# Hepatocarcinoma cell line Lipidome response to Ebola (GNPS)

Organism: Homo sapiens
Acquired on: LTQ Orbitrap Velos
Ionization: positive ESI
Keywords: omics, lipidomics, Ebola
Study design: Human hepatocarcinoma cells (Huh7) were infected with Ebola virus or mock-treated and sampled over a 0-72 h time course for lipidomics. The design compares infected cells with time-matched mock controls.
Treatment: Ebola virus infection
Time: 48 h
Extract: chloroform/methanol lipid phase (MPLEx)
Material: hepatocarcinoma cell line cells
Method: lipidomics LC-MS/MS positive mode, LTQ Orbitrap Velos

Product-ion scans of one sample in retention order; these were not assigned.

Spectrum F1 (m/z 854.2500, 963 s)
355.100 = 128
356.129 = 117
357.082 = 234
358.045 = 89
373.211 = 62
447.133 = 103
507.178 = 83
767.603 = 167
818.168 = 92
819.268 = 999

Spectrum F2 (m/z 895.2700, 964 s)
283.065 = 87
521.553 = 74
575.476 = 128
608.487 = 135
613.442 = 86
635.548 = 999
649.612 = 82
807.533 = 77
835.615 = 215
877.929 = 109

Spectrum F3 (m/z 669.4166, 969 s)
308.254 = 679
309.302 = 386
325.239 = 310
425.233 = 218
539.424 = 436
571.541 = 594
581.437 = 248
609.403 = 285
611.578 = 999
651.450 = 951

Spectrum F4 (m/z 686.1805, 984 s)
223.064 = 597
225.043 = 206
266.999 = 74
281.051 = 477
285.009 = 194
299.062 = 452
341.018 = 113
355.070 = 999
359.029 = 110
429.088 = 161

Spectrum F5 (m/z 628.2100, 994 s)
339.317 = 549
340.398 = 133
345.360 = 216
357.186 = 135
371.114 = 546
372.093 = 344
373.090 = 999
446.162 = 129
447.110 = 534
521.256 = 169

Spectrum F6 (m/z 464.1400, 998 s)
149.044 = 250
151.041 = 77
341.017 = 172
342.016 = 189
343.015 = 968
359.028 = 182
360.028 = 142
361.025 = 999
374.307 = 68
431.088 = 376

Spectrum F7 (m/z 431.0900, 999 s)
147.065 = 90
149.045 = 485
151.041 = 138
341.017 = 254
342.018 = 439
343.015 = 993
359.028 = 253
360.029 = 453
361.026 = 999
431.088 = 107

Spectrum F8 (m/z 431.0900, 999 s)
341.031 = 219
342.032 = 362
343.003 = 999
358.979 = 39
360.020 = 66
360.995 = 202

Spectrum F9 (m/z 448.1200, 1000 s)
149.045 = 308
150.044 = 120
151.042 = 132
342.021 = 213
343.014 = 513
344.016 = 999
360.028 = 228
361.026 = 422
362.026 = 973
432.088 = 223

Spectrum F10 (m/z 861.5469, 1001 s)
601.533 = 999
676.702 = 60
730.667 = 221
731.532 = 110
773.347 = 76
776.607 = 111
801.480 = 73
805.540 = 58
843.522 = 263
844.611 = 64

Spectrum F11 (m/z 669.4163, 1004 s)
309.211 = 66
367.353 = 69
425.273 = 74
481.470 = 75
539.348 = 132
545.604 = 92
571.571 = 999
609.514 = 72
611.440 = 962
651.534 = 179

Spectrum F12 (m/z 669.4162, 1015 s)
283.298 = 118
311.324 = 111
539.352 = 227
544.538 = 352
545.582 = 519
549.545 = 179
571.578 = 999
609.507 = 134
611.408 = 288
651.483 = 309

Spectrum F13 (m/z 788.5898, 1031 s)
367.199 = 24
368.239 = 28
503.365 = 23
601.579 = 71
602.596 = 118
603.591 = 992
604.431 = 22
730.587 = 999
731.599 = 27
732.579 = 27

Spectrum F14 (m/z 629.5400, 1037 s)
203.205 = 39
204.240 = 26
269.283 = 56
270.280 = 66
341.402 = 887
342.330 = 999
343.320 = 180
344.287 = 22
396.366 = 21

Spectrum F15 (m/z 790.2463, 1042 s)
149.045 = 160
184.073 = 147
223.064 = 165
237.079 = 694
281.051 = 303
285.009 = 279
299.062 = 293
341.017 = 352
355.070 = 999
359.028 = 358

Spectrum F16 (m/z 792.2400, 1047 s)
184.060 = 359
429.185 = 115
430.217 = 103
431.055 = 174
503.149 = 148
504.172 = 163
505.129 = 448
741.993 = 124
743.143 = 999
757.198 = 326

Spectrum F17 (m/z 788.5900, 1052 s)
603.547 = 999
647.556 = 119
730.628 = 182

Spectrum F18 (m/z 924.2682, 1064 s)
149.045 = 165
225.043 = 139
266.999 = 139
281.051 = 315
283.018 = 162
285.009 = 427
299.061 = 255
341.018 = 449
355.070 = 999
359.028 = 440

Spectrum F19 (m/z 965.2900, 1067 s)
539.616 = 366
601.548 = 346
618.443 = 330
709.133 = 317
843.650 = 328
848.310 = 593
905.682 = 315
930.017 = 526
947.525 = 999
949.785 = 374

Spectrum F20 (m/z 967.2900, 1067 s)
794.482 = 415
821.066 = 377
838.515 = 429
849.702 = 342
879.459 = 500
895.919 = 346
906.631 = 999
907.596 = 586
922.038 = 422
949.371 = 836

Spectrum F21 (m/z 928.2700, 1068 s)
281.048 = 339
283.050 = 317
285.011 = 489
341.018 = 544
343.016 = 563
355.070 = 717
356.070 = 609
357.066 = 999
358.065 = 351
361.026 = 333

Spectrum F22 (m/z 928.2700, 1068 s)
355.043 = 124
356.067 = 115
357.061 = 261
429.109 = 121
430.071 = 197
431.166 = 320
432.081 = 215
433.089 = 126
892.635 = 222
893.260 = 999

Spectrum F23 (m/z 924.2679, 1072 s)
149.045 = 151
223.064 = 122
225.044 = 121
266.999 = 122
281.052 = 262
285.010 = 366
299.062 = 213
341.018 = 350
355.070 = 999
359.029 = 404

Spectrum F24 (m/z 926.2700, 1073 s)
355.053 = 239
356.094 = 209
357.126 = 192
371.226 = 128
429.110 = 314
430.085 = 199
431.080 = 395
889.846 = 133
890.717 = 270
891.344 = 999

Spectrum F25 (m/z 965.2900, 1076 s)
763.485 = 224
828.828 = 281
835.557 = 339
878.648 = 368
879.793 = 492
904.572 = 385
905.665 = 362
907.557 = 300
946.912 = 293
947.810 = 999

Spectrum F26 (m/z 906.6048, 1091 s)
287.084 = 780
355.245 = 349
629.641 = 516
776.719 = 313
808.469 = 536
819.473 = 319
846.706 = 999
847.736 = 372
888.954 = 701
889.935 = 450

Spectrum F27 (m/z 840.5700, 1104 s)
653.669 = 102
654.688 = 163
655.616 = 999
656.260 = 23

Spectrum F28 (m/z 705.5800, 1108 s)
125.000 = 23
184.073 = 999
185.077 = 276
186.078 = 105

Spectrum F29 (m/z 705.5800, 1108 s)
184.050 = 999
185.030 = 265
186.075 = 114
687.537 = 109

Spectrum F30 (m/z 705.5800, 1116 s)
184.073 = 999
185.077 = 265
186.078 = 109

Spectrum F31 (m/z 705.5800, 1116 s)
184.076 = 999
185.087 = 267
186.043 = 123
686.708 = 27
687.649 = 134

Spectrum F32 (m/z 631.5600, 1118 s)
271.303 = 69
272.277 = 71
341.396 = 884
342.352 = 999
343.305 = 174
346.317 = 24
396.410 = 22

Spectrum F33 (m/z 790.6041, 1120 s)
96.028 = 27
184.073 = 999
329.938 = 33
380.155 = 29
467.560 = 28
605.544 = 56
627.103 = 30
635.322 = 31
649.520 = 46
653.189 = 31

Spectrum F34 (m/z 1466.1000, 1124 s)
732.661 = 796
733.604 = 999
734.563 = 353
746.586 = 112
747.605 = 156
748.631 = 58
915.684 = 42
916.684 = 72
1406.026 = 29
1407.044 = 39

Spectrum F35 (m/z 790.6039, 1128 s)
121.049 = 54
130.118 = 53
167.949 = 55
184.073 = 999
218.001 = 56
341.920 = 65
596.208 = 65
605.544 = 81
649.520 = 76
657.880 = 67

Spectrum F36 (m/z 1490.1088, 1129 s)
732.690 = 928
733.409 = 23
746.682 = 138
758.682 = 999
772.697 = 147
915.797 = 52
941.724 = 59
1431.181 = 49

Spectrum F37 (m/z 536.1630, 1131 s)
147.066 = 110
149.045 = 605
221.085 = 151
281.051 = 999
299.062 = 856
326.966 = 148
341.018 = 152
344.977 = 282
359.029 = 141
415.037 = 384

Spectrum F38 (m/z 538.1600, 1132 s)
149.045 = 964
151.041 = 244
281.051 = 893
282.051 = 436
283.048 = 998
299.062 = 707
300.062 = 428
301.059 = 948
346.974 = 321
417.035 = 999

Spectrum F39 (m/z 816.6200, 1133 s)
629.593 = 118
630.641 = 181
631.587 = 999
632.346 = 22
757.537 = 23
758.591 = 40

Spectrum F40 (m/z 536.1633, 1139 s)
147.065 = 110
149.045 = 544
221.084 = 145
223.063 = 118
281.051 = 999
299.061 = 834
341.017 = 146
344.976 = 209
359.028 = 136
415.036 = 542

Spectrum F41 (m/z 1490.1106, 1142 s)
732.630 = 931
733.598 = 672
746.635 = 138
747.637 = 100
758.657 = 999
759.612 = 834
772.631 = 133
773.627 = 130
941.644 = 53
1432.100 = 84

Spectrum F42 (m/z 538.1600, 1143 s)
149.045 = 999
151.041 = 229
281.051 = 734
282.051 = 337
283.048 = 960
299.061 = 735
300.062 = 294
301.059 = 795
346.973 = 375
417.034 = 585

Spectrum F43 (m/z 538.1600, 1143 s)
281.087 = 73
282.107 = 37
283.163 = 101
299.008 = 23
301.119 = 28
504.217 = 22
505.162 = 379
520.220 = 68
521.212 = 999

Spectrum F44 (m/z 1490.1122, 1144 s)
732.619 = 853
746.649 = 137
758.648 = 999
772.663 = 142
915.678 = 56
941.708 = 59
1431.169 = 56

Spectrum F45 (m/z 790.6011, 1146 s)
605.653 = 385
649.617 = 999
732.658 = 178

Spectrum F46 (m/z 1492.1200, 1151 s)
732.672 = 673
733.666 = 874
734.652 = 343
746.665 = 112
747.671 = 128
758.683 = 690
759.680 = 999
760.693 = 388
772.711 = 99
773.699 = 138

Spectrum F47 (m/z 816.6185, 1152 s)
629.688 = 99
630.691 = 153
631.658 = 999
675.621 = 175
758.697 = 218

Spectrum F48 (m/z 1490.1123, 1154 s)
732.650 = 920
746.704 = 134
758.640 = 999
759.340 = 24
772.653 = 154
915.694 = 60
941.710 = 57
1431.224 = 49

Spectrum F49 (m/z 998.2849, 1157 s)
281.067 = 279
341.115 = 203
355.120 = 675
371.210 = 279
429.105 = 999
445.185 = 192
503.103 = 987
519.227 = 91
962.639 = 473
963.463 = 888

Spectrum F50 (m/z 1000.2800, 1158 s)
281.021 = 182
355.089 = 208
429.143 = 261
430.136 = 280
431.182 = 371
503.176 = 328
504.080 = 214
505.194 = 226
964.154 = 182
965.249 = 999

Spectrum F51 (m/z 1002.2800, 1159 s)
343.054 = 161
355.132 = 276
357.187 = 240
429.012 = 330
430.086 = 198
431.117 = 290
433.196 = 230
505.193 = 342
966.744 = 521
967.399 = 999

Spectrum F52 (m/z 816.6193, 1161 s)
629.747 = 63
630.858 = 69
631.688 = 431
675.645 = 212
758.754 = 999

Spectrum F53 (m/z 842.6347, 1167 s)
502.356 = 21
655.813 = 57
656.683 = 74
657.690 = 444
659.746 = 71
779.687 = 26
782.651 = 40
783.648 = 428
784.716 = 999
785.470 = 51

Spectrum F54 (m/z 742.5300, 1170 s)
559.570 = 59
599.652 = 101
600.725 = 226
601.601 = 999
683.548 = 500

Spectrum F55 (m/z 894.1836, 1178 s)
149.045 = 768
221.084 = 325
225.043 = 126
281.050 = 127
299.062 = 140
460.949 = 253
534.969 = 469
594.935 = 635
668.955 = 999
834.522 = 122

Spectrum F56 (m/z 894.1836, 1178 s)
683.136 = 22
708.821 = 42
757.140 = 82
771.163 = 29
834.787 = 33
845.229 = 345
859.192 = 999
861.118 = 155
875.813 = 24
877.195 = 577

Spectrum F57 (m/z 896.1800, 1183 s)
759.051 = 34
772.212 = 38
773.118 = 175
789.015 = 407
847.264 = 186
861.138 = 494
863.353 = 44
877.398 = 60
879.076 = 999
879.777 = 57

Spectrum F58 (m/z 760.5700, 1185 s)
184.066 = 999
185.032 = 223
186.048 = 58
760.577 = 110

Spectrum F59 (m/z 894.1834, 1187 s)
708.819 = 24
771.243 = 221
787.149 = 511
808.793 = 36
845.198 = 81
859.285 = 99
861.406 = 36
875.628 = 80
877.165 = 999
878.157 = 37

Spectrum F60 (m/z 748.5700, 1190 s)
184.039 = 999
185.060 = 214
186.099 = 66
623.555 = 75
624.596 = 128

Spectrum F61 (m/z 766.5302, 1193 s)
95.085 = 30
121.101 = 31
125.000 = 36
135.117 = 28
184.073 = 999
203.179 = 22
265.252 = 24
339.289 = 121
625.518 = 190

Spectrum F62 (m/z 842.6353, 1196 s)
655.642 = 37
656.704 = 49
657.628 = 999
701.612 = 191
783.727 = 39
784.606 = 436
799.204 = 27
824.969 = 27

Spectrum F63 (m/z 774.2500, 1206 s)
184.102 = 999
185.077 = 190
355.081 = 100
371.125 = 151
390.341 = 140
429.181 = 58
445.105 = 135
519.141 = 49
649.602 = 249
650.582 = 126

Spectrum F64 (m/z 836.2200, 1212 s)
184.098 = 999
185.085 = 92
208.052 = 54
629.722 = 76
651.720 = 325
749.720 = 123
775.933 = 66
776.664 = 255
777.650 = 118
819.303 = 242

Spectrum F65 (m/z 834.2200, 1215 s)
184.084 = 335
505.179 = 42
649.705 = 51
650.607 = 159
651.666 = 50
743.104 = 75
773.673 = 93
774.606 = 999
775.612 = 334
817.182 = 324

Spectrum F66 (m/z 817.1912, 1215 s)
623.220 = 186
675.733 = 195
697.201 = 264
711.154 = 999
727.181 = 499
757.601 = 470
758.675 = 305
773.643 = 198
785.222 = 311
799.318 = 305

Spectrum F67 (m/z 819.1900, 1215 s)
146.982 = 642
184.073 = 797
492.335 = 53
613.520 = 229
614.521 = 142
625.511 = 52
635.500 = 999
636.505 = 473
698.032 = 52
759.497 = 205

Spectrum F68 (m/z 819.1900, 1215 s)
635.559 = 123
677.602 = 309
678.600 = 148
699.163 = 85
713.116 = 259
729.219 = 153
759.558 = 999
760.532 = 572
787.190 = 144
801.240 = 120

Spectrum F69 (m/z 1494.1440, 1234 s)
734.661 = 918
748.674 = 139
760.688 = 999
774.686 = 151
917.753 = 56
943.757 = 65
1435.142 = 49

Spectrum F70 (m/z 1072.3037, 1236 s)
281.158 = 276
341.001 = 196
355.059 = 999
371.159 = 293
429.088 = 710
445.128 = 242
503.217 = 625
799.096 = 114
1036.503 = 364
1037.287 = 972

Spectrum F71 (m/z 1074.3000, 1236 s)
355.096 = 619
356.093 = 282
357.121 = 288
429.091 = 287
430.214 = 203
431.150 = 283
503.133 = 248
505.134 = 282
1038.740 = 516
1039.364 = 999

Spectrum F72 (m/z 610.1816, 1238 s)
149.045 = 155
221.084 = 300
239.095 = 108
266.999 = 85
281.051 = 183
285.010 = 250
299.062 = 162
355.070 = 999
400.985 = 148
415.037 = 102

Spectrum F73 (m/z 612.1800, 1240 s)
149.045 = 267
221.084 = 404
281.051 = 196
285.010 = 280
287.007 = 190
299.062 = 174
355.070 = 815
356.070 = 575
357.068 = 999
402.983 = 190

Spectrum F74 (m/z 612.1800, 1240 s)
221.101 = 43
281.077 = 38
283.093 = 32
355.144 = 613
356.117 = 479
357.092 = 999
371.099 = 35
373.140 = 56
579.187 = 90
595.186 = 55

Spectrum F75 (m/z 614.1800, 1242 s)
149.045 = 211
221.084 = 232
223.081 = 235
283.048 = 174
287.007 = 253
355.070 = 216
356.070 = 302
357.067 = 999
358.068 = 491
359.065 = 569

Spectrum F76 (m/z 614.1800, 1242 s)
221.100 = 41
283.116 = 56
355.101 = 192
356.107 = 279
357.114 = 999
358.108 = 487
359.103 = 619
373.109 = 41
581.178 = 135
597.220 = 57

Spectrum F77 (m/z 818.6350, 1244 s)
184.178 = 82
633.761 = 165
676.401 = 21
677.629 = 693
760.709 = 999
775.412 = 30

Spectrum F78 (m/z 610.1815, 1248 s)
149.045 = 159
221.084 = 292
239.095 = 109
266.999 = 100
281.051 = 180
285.010 = 271
299.062 = 157
355.070 = 999
400.985 = 142
415.037 = 100

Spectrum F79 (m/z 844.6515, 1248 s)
478.484 = 38
504.405 = 63
505.525 = 40
588.514 = 37
658.829 = 27
659.686 = 204
703.677 = 317
784.707 = 127
785.653 = 204
786.740 = 999

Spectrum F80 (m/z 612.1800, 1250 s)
149.045 = 253
221.084 = 391
223.081 = 153
281.051 = 160
285.009 = 320
287.007 = 207
355.070 = 611
356.070 = 408
357.067 = 999
402.982 = 177

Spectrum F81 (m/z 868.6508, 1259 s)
504.482 = 240
530.467 = 56
586.423 = 109
683.738 = 350
783.614 = 45
786.751 = 24
808.656 = 301
809.535 = 76
810.699 = 999
850.658 = 26

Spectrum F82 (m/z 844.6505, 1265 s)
659.697 = 765
703.679 = 999
784.786 = 31
785.665 = 40
786.858 = 164

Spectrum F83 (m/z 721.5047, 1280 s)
184.175 = 226
256.211 = 163
283.301 = 109
567.230 = 144
574.832 = 121
580.638 = 999
596.710 = 145
597.717 = 179
663.079 = 180
703.719 = 203

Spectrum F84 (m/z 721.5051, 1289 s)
184.073 = 999
185.077 = 262
186.078 = 117
230.185 = 61
272.902 = 57
296.222 = 55
465.675 = 65
537.031 = 67
580.522 = 72
667.919 = 53

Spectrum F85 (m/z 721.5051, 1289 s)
184.141 = 798
185.179 = 194
480.451 = 159
579.640 = 174
580.624 = 999
591.444 = 416
596.748 = 141
597.662 = 173
661.583 = 291
703.495 = 272

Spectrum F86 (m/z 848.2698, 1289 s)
149.045 = 134
184.073 = 402
266.998 = 150
281.051 = 264
285.010 = 417
299.061 = 279
341.017 = 374
355.070 = 999
359.028 = 328
664.538 = 174

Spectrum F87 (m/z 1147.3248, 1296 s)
355.120 = 306
357.143 = 118
371.178 = 112
429.124 = 320
430.140 = 253
503.294 = 198
505.155 = 101
1097.323 = 105
1111.920 = 211
1113.180 = 999

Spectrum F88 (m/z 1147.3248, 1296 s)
341.039 = 182
355.049 = 289
356.182 = 116
429.120 = 298
430.080 = 174
503.206 = 140
504.267 = 128
1110.774 = 221
1111.785 = 653
1112.404 = 999

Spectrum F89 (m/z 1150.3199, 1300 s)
354.932 = 229
519.103 = 155
744.408 = 155
791.615 = 165
894.567 = 237
944.448 = 385
979.636 = 222
1114.537 = 948
1115.347 = 999
1132.107 = 245

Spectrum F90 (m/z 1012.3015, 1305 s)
281.119 = 283
341.064 = 140
355.086 = 579
371.184 = 209
429.139 = 999
445.172 = 114
503.130 = 842
962.061 = 166
963.237 = 904
977.339 = 380

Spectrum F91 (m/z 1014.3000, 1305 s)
281.061 = 186
355.173 = 238
429.087 = 481
430.107 = 301
431.157 = 289
503.115 = 349
504.234 = 199
505.130 = 339
965.168 = 999
979.351 = 344

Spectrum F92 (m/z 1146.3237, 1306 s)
285.106 = 154
355.171 = 274
372.270 = 143
430.302 = 156
652.254 = 245
812.730 = 231
1087.397 = 148
1111.801 = 192
1112.432 = 999
1128.706 = 343

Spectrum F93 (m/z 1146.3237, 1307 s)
429.126 = 362
503.380 = 326
797.156 = 236
859.813 = 235
1086.718 = 632
1109.276 = 342
1111.071 = 999
1128.114 = 578
1129.145 = 303
1131.561 = 490

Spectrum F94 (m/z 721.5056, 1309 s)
184.057 = 999
185.081 = 110
465.390 = 48
575.666 = 53
580.724 = 69
591.369 = 102
661.683 = 113
663.715 = 116
703.629 = 235
704.669 = 57

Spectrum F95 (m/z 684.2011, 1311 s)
149.045 = 346
221.084 = 470
225.043 = 332
239.095 = 181
281.051 = 178
285.009 = 228
341.017 = 999
355.070 = 747
359.028 = 939
429.088 = 453

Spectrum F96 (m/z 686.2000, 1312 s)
149.045 = 684
221.084 = 782
341.017 = 999
342.018 = 642
343.015 = 969
355.070 = 705
357.067 = 748
359.028 = 995
360.029 = 597
361.026 = 886

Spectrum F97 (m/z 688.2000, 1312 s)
149.045 = 589
221.084 = 478
341.017 = 391
342.018 = 492
343.015 = 999
344.015 = 466
357.067 = 651
360.029 = 482
361.026 = 973
362.027 = 490

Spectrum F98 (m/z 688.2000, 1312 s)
343.061 = 145
356.133 = 108
357.124 = 204
358.104 = 112
359.095 = 102
429.130 = 178
430.183 = 327
431.145 = 999
432.146 = 686
433.099 = 724

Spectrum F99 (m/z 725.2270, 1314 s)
579.581 = 195
595.466 = 185
601.681 = 426
626.689 = 269
627.586 = 313
665.590 = 194
666.537 = 215
681.561 = 999
682.620 = 415
707.676 = 487

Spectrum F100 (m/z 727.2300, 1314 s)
364.325 = 608
383.238 = 534
537.709 = 482
597.363 = 607
628.638 = 412
667.601 = 999
668.531 = 567
683.519 = 545
708.596 = 539
709.588 = 701
